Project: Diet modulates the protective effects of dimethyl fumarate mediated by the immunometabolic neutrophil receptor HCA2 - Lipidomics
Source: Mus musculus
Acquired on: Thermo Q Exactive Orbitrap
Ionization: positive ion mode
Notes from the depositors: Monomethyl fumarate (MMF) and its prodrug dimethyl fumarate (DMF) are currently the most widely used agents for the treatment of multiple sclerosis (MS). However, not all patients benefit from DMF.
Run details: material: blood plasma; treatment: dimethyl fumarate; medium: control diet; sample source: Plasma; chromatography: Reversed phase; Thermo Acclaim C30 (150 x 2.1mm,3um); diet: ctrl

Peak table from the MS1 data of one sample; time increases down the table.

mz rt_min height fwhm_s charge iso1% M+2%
919.6874 16.74 9.0e5 14 1 33 -
853.6518 16.74 8.7e5 10 1 62 24
1177.6193 16.74 8.2e5 18 1 56 -
895.6386 16.74 7.9e5 16 1 53 35
778.6064 16.74 6.8e5 14 1 43 -
1123.6476 16.74 5.6e5 14 1 59 -
1279.5211 16.74 5.4e5 10 2 97 -
1720.3554 16.74 5.3e5 10 - - -
963.6254 16.74 5.3e5 16 1 48 39
1539.3227 16.74 5.2e5 11 1 90 -
990.6455 16.74 5.1e5 16 1 53 -
1055.6596 16.74 5.1e5 16 1 61 -
1245.0264 16.74 4.7e5 10 2 209 -
872.1749 16.74 4.6e5 10 - - -
597.4870 16.74 4.5e5 19 1 62 -
1058.6313 16.74 4.2e5 14 1 42 -
1313.5173 16.74 4.2e5 10 - - -
797.6908 16.74 4.1e5 19 - - -
1710.4275 16.74 3.4e5 11 - - -
906.1710 16.74 3.4e5 13 - - -
1191.6331 16.74 3.3e5 16 1 50 -
772.6579 16.74 3.1e5 26 1 51 -
939.6589 16.74 3.0e5 10 1 67 -
874.7477 16.74 2.8e5 11 - - -
671.5574 16.74 2.7e5 10 - - -
840.6428 16.74 2.6e5 13 1 79 -
1126.6202 16.74 2.5e5 16 1 62 -
974.1560 16.74 2.4e5 10 - - -
1259.6215 16.74 2.1e5 18 - - -
1313.5941 16.74 2.1e5 21 - - -
912.7667 16.78 3.8e6 19 1 68 -
629.5470 16.78 1.4e6 11 1 41 -
987.6728 16.78 6.6e5 14 1 40 -
866.6568 16.78 4.0e5 14 1 61 -
1347.5069 16.78 3.8e5 10 - - -
624.5914 16.78 3.4e5 9 - - -
1245.6040 16.78 3.2e5 21 1 65 -
1031.6119 16.78 3.0e5 18 1 63 51
1348.0108 16.78 2.6e5 11 - - -
1099.6031 16.78 2.5e5 18 - - -
589.5541 16.78 2.1e5 16 - - -
828.6824 16.82 4.3e6 18 1 50 16
844.6773 16.82 1.7e6 23 1 56 15
937.6064 16.82 3.0e5 13 - - -
933.6932 16.86 1.4e6 18 1 59 19
954.7871 16.86 1.0e6 21 1 56 19
998.7559 16.86 1.0e6 9 1 61 -
940.7966 16.86 6.7e5 19 1 73 29
1813.4508 16.86 2.6e5 8 - - -
1649.3727 16.88 6.5e5 7 1 104 60
953.7919 16.88 5.7e5 16 - - -
909.7161 16.88 3.7e5 16 - - -
1729.4079 16.88 3.2e5 5 1 97 -
936.7329 16.88 2.6e5 11 - - -
939.7056 16.88 2.4e5 14 1 63 -
1646.3705 16.88 2.2e5 6 - - -
794.6870 16.91 6.4e6 11 1 52 15
812.6983 16.91 4.9e6 12 1 55 14
632.6338 16.91 2.9e6 12 1 48 12
786.6374 16.91 1.2e6 12 1 56 12
614.6232 16.91 4.9e5 8 1 38 -
902.6644 16.91 4.3e5 10 1 49 -
1038.6412 16.91 2.1e5 10 1 56 -
865.6888 16.94 1.2e6 14 1 58 -
825.6959 16.94 3.4e5 8 1 52 -
753.5794 16.94 3.0e5 12 1 63 -
645.6194 16.94 2.8e5 10 - - -
808.6203 16.94 2.6e5 10 1 52 -
920.3118 16.97 8.2e6 8 1 90 80
630.6190 16.97 6.1e5 10 1 47 -
648.6296 16.97 3.1e5 10 1 44 -
860.7339 16.97 2.6e5 14 - - -
672.6269 17.00 1.3e6 8 1 44 11
670.6114 17.00 1.1e6 10 1 54 -
650.6449 17.00 1.1e6 10 1 46 11
894.6940 17.02 2.5e6 17 1 64 26
1000.7756 17.08 1.0e6 11 1 66 25
814.6908 17.08 2.1e5 30 - - -
886.7516 17.14 6.7e5 29 1 63 -
891.7054 17.16 2.4e6 29 1 60 -
646.6120 17.16 2.0e6 11 1 44 9
624.6300 17.16 1.4e6 11 1 42 10
1054.2997 17.16 8.0e5 9 1 99 104
684.6281 17.16 5.7e5 9 1 46 13
852.7188 17.16 5.3e5 13 - - -
606.6193 17.16 3.9e5 11 1 50 -
644.6353 17.16 2.4e5 9 1 47 -
812.6551 17.16 2.4e5 13 1 35 -
599.5041 17.23 4.5e5 44 - - -
613.4835 17.23 3.5e5 13 1 49 -
915.7065 17.26 6.3e6 13 1 61 -
910.7515 17.26 4.1e6 13 1 61 -
747.6300 17.26 8.1e5 9 1 58 18
769.6117 17.26 7.9e5 9 1 61 18
931.6796 17.26 6.6e5 13 1 64 -
952.7739 17.26 5.7e5 11 - - -
951.7777 17.26 3.1e5 13 - - -
938.7863 17.26 2.9e5 13 - - -
839.7022 17.26 2.7e5 12 1 46 -
785.5874 17.26 2.4e5 13 - - -
870.6960 17.29 4.5e6 17 1 53 18
976.7751 17.29 3.9e5 9 1 68 -
892.6764 17.29 3.5e5 15 1 67 -
960.6654 17.29 2.1e5 16 1 45 -
690.6378 17.32 2.6e6 10 1 46 12
668.6557 17.32 2.3e6 10 1 46 12
986.7584 17.32 4.2e5 12 1 71 -
733.6139 17.32 4.2e5 12 1 56 -
650.6455 17.32 3.7e5 12 1 51 24
751.6243 17.32 2.6e5 9 1 59 -
1008.7402 17.32 2.6e5 12 1 59 28
836.6974 17.32 2.4e5 10 - - -
636.6296 17.35 2.5e6 9 1 46 11
1294.2342 17.35 5.4e5 9 1 94 46
600.6083 17.35 5.1e5 11 1 50 -
935.6722 17.35 3.2e5 9 1 59 -
674.5852 17.35 2.8e5 11 1 45 -
618.6189 17.39 4.8e6 11 1 44 11
939.7593 17.39 5.4e5 32 1 68 19
930.7206 17.39 3.7e5 11 1 63 -
890.6944 17.39 3.7e5 18 - - -
705.5804 17.39 2.7e5 13 1 42 -
884.7371 17.43 3.2e5 14 1 56 -
600.5072 17.43 2.0e5 42 - - -
912.7670 17.45 2.4e6 12 1 60 -
918.7254 17.45 2.0e6 12 - - -
954.7893 17.45 2.9e5 15 - - -
829.7173 17.48 5.6e6 18 1 54 15
851.6994 17.48 1.2e6 18 1 49 -
919.6916 17.48 3.5e5 22 1 49 17
934.7003 17.48 2.1e5 10 - - -
848.6963 17.51 7.6e5 12 1 52 15
791.6161 17.51 2.0e5 11 1 47 -
914.7461 17.53 2.3e5 12 - - -
808.7040 17.53 2.1e5 12 1 57 -
886.7510 17.58 1.1e6 12 - - -
1176.8585 17.58 5.6e5 13 1 77 32
865.6896 17.58 4.5e5 12 - - -
962.7564 17.58 4.3e5 10 1 74 27
860.7358 17.58 3.2e5 12 1 53 -
984.7388 17.58 3.1e5 10 1 64 20
858.6909 17.58 2.6e5 17 1 61 -
1006.7198 17.58 2.3e5 10 1 72 -
879.7445 17.61 4.8e6 16 1 63 19
914.7831 17.61 3.2e6 16 1 61 -
888.7667 17.61 2.7e6 16 1 63 -
935.7099 17.61 8.9e5 16 1 61 19
634.6499 17.61 8.4e5 10 1 43 13
909.6936 17.61 8.2e5 16 1 62 -
597.4879 17.61 6.2e5 16 1 36 -
647.5587 17.61 5.9e5 10 1 44 -
956.8042 17.61 5.0e5 14 1 60 23
930.7886 17.61 4.5e5 14 1 49 -
656.6319 17.61 3.8e5 9 1 64 -
929.7929 17.61 3.2e5 12 - - -
955.8072 17.61 3.0e5 14 - - -
573.4881 17.61 2.5e5 29 1 37 -
689.5695 17.61 2.4e5 18 1 46 -
994.3309 17.65 2.6e6 9 1 93 87
988.7755 17.65 3.0e5 16 1 66 -
942.8126 17.65 2.9e5 12 1 62 -
878.6984 17.65 2.2e5 24 - - -
853.7288 17.68 4.3e6 16 1 65 20
965.8093 17.68 3.4e5 14 1 63 26
904.7154 17.68 3.3e5 19 1 72 -
836.6500 17.68 3.1e5 12 1 35 -
627.5342 17.68 2.1e5 13 1 51 -
842.6970 17.68 2.1e5 27 - - -
628.3746 17.70 1.8e6 12 1 40 9
906.7202 17.70 7.0e5 12 1 62 22
911.6702 17.70 6.5e5 9 1 64 21
823.6411 17.73 5.0e5 9 1 57 -
960.7837 17.73 3.2e5 9 1 62 -
660.6268 17.76 2.1e6 9 1 44 12
638.6449 17.76 1.5e6 9 1 44 10
605.5481 17.76 1.2e6 10 1 39 9
631.5639 17.76 8.3e5 9 1 45 -
608.6341 17.76 6.0e5 9 1 45 -
1128.3172 17.76 5.5e5 9 1 106 92
788.6534 17.76 4.4e5 17 1 48 11
620.6342 17.76 3.5e5 9 1 45 -
630.6162 17.76 3.5e5 9 1 37 -
698.6433 17.76 2.7e5 10 1 42 -
683.5945 17.90 4.6e5 10 1 36 -
888.7081 17.90 4.5e5 10 1 64 -
893.6644 17.90 3.6e5 12 1 57 -
804.6837 17.90 3.4e5 25 - - -
704.6526 17.90 2.4e5 12 1 52 -
884.7101 17.90 2.4e5 17 1 75 -
615.4984 17.90 2.3e5 21 1 63 -
843.6475 17.90 2.2e5 19 1 60 22
839.6719 17.90 2.1e5 12 1 45 -
830.6980 17.93 1.5e6 24 1 54 -
964.7405 17.93 1.3e6 12 1 73 29
969.6944 17.93 1.0e6 14 1 78 -
1019.7096 17.93 7.5e5 10 1 70 32
682.6702 17.93 2.2e5 12 1 57 -
944.5760 17.93 2.0e5 10 - - -
650.6441 17.96 7.1e6 10 1 48 12
1322.2633 17.96 2.7e6 8 1 96 47
614.6229 17.96 1.6e6 10 1 50 12
1014.7524 17.96 1.0e6 10 1 75 25
867.7052 17.96 6.5e5 49 1 57 -
688.5994 17.96 6.1e5 10 1 45 16
954.7880 17.96 4.1e5 21 1 61 -
827.7114 17.96 2.8e5 10 1 56 -
953.7928 17.96 2.8e5 19 - - -
709.6934 17.96 2.5e5 8 1 38 -
740.6132 17.96 2.5e5 10 - - -
708.6974 17.96 2.1e5 7 - - -
880.7145 17.99 1.2e6 19 1 63 48
735.5686 17.99 7.1e5 17 1 55 39
958.7492 17.99 6.9e5 13 1 62 -
963.7047 17.99 6.8e5 11 - - -
599.5031 17.99 4.8e5 19 - - -
841.6885 17.99 2.3e5 26 - - -
938.7249 17.99 2.2e5 14 1 39 -
887.6781 18.02 3.4e5 13 1 37 -
917.7206 18.06 5.4e6 21 1 60 -
891.7042 18.06 4.0e6 14 1 64 -
912.7655 18.06 3.6e6 22 1 66 -
657.5792 18.06 1.2e6 11 1 42 11
933.6947 18.06 5.0e5 22 1 60 -
817.6080 18.06 4.0e5 9 1 53 -
613.4825 18.06 3.8e5 14 1 48 -
832.7054 18.06 3.2e5 28 1 41 14
940.7982 18.06 2.8e5 19 1 66 -
928.7711 18.06 2.6e5 17 - - -
862.7093 18.06 2.5e5 9 1 49 -
617.5869 18.06 2.4e5 9 1 45 -
812.6547 18.06 2.3e5 11 1 33 -
602.5223 18.06 2.1e5 31 - - -
886.7503 18.09 2.5e6 12 1 64 -
699.5954 18.09 6.9e5 12 1 51 -
721.5777 18.09 6.4e5 10 1 44 -
907.6794 18.09 3.4e5 14 1 73 -
652.6241 18.09 2.2e5 11 1 46 -
837.6563 18.12 7.5e5 10 1 58 -
843.7336 18.12 5.4e5 19 1 55 17
1128.8566 18.12 2.3e5 17 1 66 -
711.5685 18.15 1.3e6 20 1 51 15
846.6945 18.15 1.1e6 23 1 52 17
863.6733 18.15 2.4e5 13 1 56 -
872.7091 18.17 1.3e6 23 1 59 19
1068.3491 18.20 1.3e6 10 1 98 98
575.5031 18.20 5.9e5 28 1 49 -
601.5188 18.20 5.1e5 29 - - -
932.7346 18.20 2.9e5 11 1 57 -
914.7794 18.23 3.4e6 12 1 64 -
961.6674 18.23 1.6e6 10 1 65 31
864.7070 18.23 9.5e5 17 1 67 -
856.7140 18.23 8.8e5 19 1 59 -
1014.7881 18.23 6.9e5 12 1 59 -
982.7616 18.23 4.5e5 9 - - -
1036.7690 18.23 3.8e5 10 1 46 -
956.8022 18.23 3.5e5 14 - - -
930.7864 18.23 3.1e5 14 - - -
1058.7514 18.23 2.4e5 12 1 73 -
981.7656 18.23 2.0e5 8 - - -
990.7534 18.27 5.4e6 14 1 73 28
995.7092 18.27 4.3e6 12 1 70 28
893.7191 18.27 3.2e6 14 1 58 -
888.7642 18.27 2.8e6 17 1 62 -
1040.7681 18.27 2.3e6 13 1 78 30
1045.7247 18.27 1.9e6 13 1 74 31
914.7232 18.27 8.8e5 17 1 70 -
1011.6827 18.27 7.5e5 12 1 67 40
869.6628 18.27 7.4e5 17 1 53 -
919.6789 18.27 7.1e5 35 1 72 -
1203.3349 18.27 6.5e5 10 1 102 68
1202.3340 18.27 4.9e5 10 - - -
1061.6992 18.27 4.1e5 8 1 62 42
814.6920 18.27 3.4e5 10 - - -
674.6413 18.34 2.4e6 13 1 43 12
652.6595 18.34 1.9e6 10 1 53 10
934.7484 18.34 1.1e6 13 1 60 -
939.7027 18.34 8.6e5 13 - - -
867.7031 18.34 7.8e5 12 1 52 -
862.7484 18.34 7.0e5 12 1 67 -
846.7301 18.34 5.0e5 10 1 63 -
622.6486 18.34 4.8e5 10 1 56 -
634.6491 18.34 4.1e5 10 1 48 -
788.6761 18.34 3.1e5 12 1 61 -
762.6602 18.34 2.9e5 10 1 50 -
911.7097 18.34 2.8e5 33 1 55 -
806.7380 18.34 2.6e5 10 - - -
895.7348 18.36 4.9e6 22 1 58 -
833.5830 18.36 3.0e6 10 1 64 22
840.6842 18.36 3.0e6 10 1 58 20
921.7488 18.36 2.7e6 34 1 60 -
869.7203 18.36 2.2e6 35 1 58 -
855.7425 18.36 2.2e6 17 1 52 17
1612.2303 18.36 2.1e6 8 1 112 73
854.6758 18.36 1.8e6 10 1 59 18
890.7782 18.36 1.6e6 21 1 54 -
881.7579 18.36 1.4e6 25 1 66 -
853.6807 18.36 1.1e6 10 - - -
864.7637 18.36 7.9e5 22 1 52 -
713.5492 18.36 7.4e5 10 1 55 -
777.6173 18.36 6.3e5 10 1 57 -
645.4866 18.36 5.1e5 10 1 38 -
573.4871 18.36 4.3e5 24 1 39 -
671.5025 18.36 3.9e5 8 1 60 -
1470.2647 18.36 3.4e5 8 - - -
763.6020 18.36 3.2e5 10 1 55 -
603.4397 18.36 3.1e5 10 1 57 -
659.5024 18.36 2.9e5 8 1 59 -
906.7183 18.36 2.8e5 20 - - -
535.3775 18.36 2.6e5 8 - - -
793.6309 18.36 2.4e5 12 - - -
577.4246 18.36 2.4e5 8 - - -
938.7257 18.36 2.3e5 20 - - -
1740.3151 18.36 2.2e5 10 1 129 84
739.5655 18.36 2.2e5 8 - - -
1104.8554 18.36 2.1e5 25 1 85 -
829.7264 18.41 8.3e5 14 1 60 19
967.8159 18.45 8.9e5 15 1 69 25
941.8020 18.45 5.9e5 18 - - -
686.6412 18.47 2.2e6 9 1 46 11
1034.7527 18.47 3.6e5 12 1 61 -
646.6486 18.52 1.3e6 12 1 53 12
990.7902 18.52 7.7e5 10 1 66 -
908.7329 18.52 6.3e5 12 1 65 -
664.6591 18.52 5.7e5 12 1 47 -
1767.3311 18.52 5.4e5 7 1 54 -
1012.7671 18.52 5.2e5 12 1 67 -
913.6886 18.52 4.4e5 12 1 59 -
367.3348 18.52 2.1e5 18 - - -
282.2783 18.52 2.0e5 15 - - -
987.6812 18.55 5.9e6 11 1 74 33
1008.7744 18.55 1.7e6 11 1 60 26
995.7874 18.55 1.5e6 13 1 36 11
840.7068 18.55 1.4e6 21 1 60 -
845.6613 18.55 9.2e5 20 1 53 19
687.5674 18.55 8.4e5 15 1 52 -
942.8097 18.55 5.6e5 21 1 52 -
647.5022 18.55 5.5e5 11 1 50 -
947.7660 18.55 5.4e5 17 1 77 -
950.7305 18.55 3.6e5 8 1 35 -
822.7291 18.55 3.4e5 8 - - -
907.7752 18.55 3.3e5 17 1 63 33
1038.7821 18.55 2.5e5 17 1 60 -
1130.8703 18.55 2.3e5 35 1 96 -
972.6068 18.55 2.0e5 8 - - -
921.6933 18.57 9.5e6 20 1 68 21
1021.7235 18.57 7.0e6 10 1 80 26
890.7224 18.57 2.4e6 25 1 62 -
1920.4258 18.57 1.1e6 8 1 123 99
1037.6984 18.57 1.1e6 10 1 75 74
910.7475 18.57 9.1e5 31 1 48 -
1007.7754 18.57 8.7e5 8 - - -
621.4863 18.57 6.9e5 11 - - -
1870.4113 18.57 4.3e5 8 1 167 107
958.7623 18.57 3.8e5 20 - - -
1058.7891 18.57 3.1e5 10 1 87 -
1057.7891 18.57 2.0e5 11 - - -
895.6780 18.61 1.6e6 25 1 54 -
1042.7835 18.61 1.0e6 11 1 83 44
1047.7381 18.61 6.3e5 11 1 72 -
915.7017 18.61 6.2e5 10 - - -
893.7197 18.65 3.1e6 9 1 60 -
920.7379 18.65 1.9e6 17 - - -
937.6665 18.69 1.1e6 20 1 68 28
1142.3660 18.69 9.9e5 11 1 93 83
1276.3512 18.69 6.0e5 10 1 117 -
712.6434 18.69 3.0e5 15 1 53 -
717.5991 18.69 2.9e5 13 1 53 -
819.6476 18.69 2.6e5 14 1 57 -
990.7530 18.73 1.1e6 9 1 79 -
995.7089 18.73 8.6e5 11 1 78 -
924.7691 18.73 5.6e5 29 - - -
659.5934 18.73 5.2e5 20 1 42 -
965.7241 18.73 4.8e5 11 - - -
814.6902 18.73 4.0e5 24 - - -
930.7865 18.73 2.7e5 17 1 43 -
685.6096 18.73 2.5e5 13 - - -
913.6667 18.75 2.2e6 10 1 57 -
595.4705 18.75 5.5e5 13 1 49 -
961.7652 18.75 5.5e5 15 - - -
1772.3927 18.75 4.7e5 13 1 113 -
498.9002 18.75 2.1e5 78 - - -
871.7358 18.79 1.3e6 20 1 58 16
875.7103 18.79 8.7e5 13 1 61 -
889.6893 18.79 7.6e5 11 - - -
601.5176 18.79 7.4e5 23 1 50 -
863.6712 18.79 6.9e5 10 1 55 -
934.7558 18.79 6.5e5 13 1 48 -
851.6703 18.79 3.7e5 9 1 59 -
615.4972 18.79 3.4e5 26 - - -
959.7069 18.79 2.5e5 29 1 77 -
738.6589 18.79 2.3e5 23 - - -
888.7634 18.82 2.8e6 24 1 71 -
597.4857 18.82 1.6e6 13 - - -
636.6627 18.82 1.2e6 12 1 51 -
1822.4063 18.82 1.1e6 14 1 133 -
884.7318 18.82 1.0e6 11 1 69 -
1068.7957 18.82 9.9e5 9 1 61 39
862.7473 18.82 9.7e5 12 1 56 -
980.7660 18.82 8.5e5 9 1 59 -
695.5010 18.82 6.0e5 12 - - -
